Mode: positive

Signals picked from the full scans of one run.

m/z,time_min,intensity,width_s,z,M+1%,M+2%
672.643,17.75,2.0e1,4,-,-,-
532.493,17.75,1.9e1,5,-,-,-
556.579,17.75,1.6e1,4,-,-,-
517.463,17.75,1.3e1,5,-,-,-
550.534,17.76,3.1e1,4,-,-,-
273.174,17.76,2.9e1,7,-,-,-
616.585,17.76,2.6e1,5,-,-,-
623.608,17.76,2.3e1,4,-,-,-
600.555,17.76,2.1e1,7,-,-,-
498.903,17.76,2.1e1,3,-,-,-
537.517,17.76,1.9e1,4,-,-,-
700.681,17.76,1.5e1,3,-,-,-
149.931,17.76,1.3e1,3,-,-,-
660.654,17.77,3.1e1,5,-,-,-
674.666,17.77,2.6e1,4,-,-,-
523.489,17.77,1.8e1,4,-,-,-
339.354,17.77,1.3e1,2,-,-,-
518.462,17.77,1.3e1,4,-,-,-
552.548,17.78,3.3e1,4,-,-,-
510.489,17.78,2.3e1,3,-,-,-
215.130,17.78,2.0e1,6,-,-,-
495.458,17.78,1.3e1,4,-,-,-
549.512,17.78,2.0e1,11,-,-,-
702.682,17.79,1.9e1,8,-,-,-
675.651,17.81,2.3e1,3,-,-,-
637.648,17.81,2.3e1,5,-,-,-
178.997,17.83,3.2e1,3,-,-,-
124.962,17.83,3.3e1,4,-,-,-
356.829,17.83,1.9e1,3,-,-,-
449.792,17.85,3.2e1,2,-,-,-
139.471,17.85,1.5e1,3,-,-,-
376.798,17.85,1.2e1,3,-,-,-
259.896,17.86,3.6e1,4,-,-,-
283.915,17.86,2.4e1,5,-,-,-
293.858,17.88,3.0e1,5,-,-,-
458.734,17.89,2.6e1,3,-,-,-
179.999,17.89,8.7e0,4,-,-,-
201.978,17.89,2.1e1,3,-,-,-
130.008,17.89,7.1e0,7,-,-,-
296.893,17.90,1.2e1,5,-,-,-
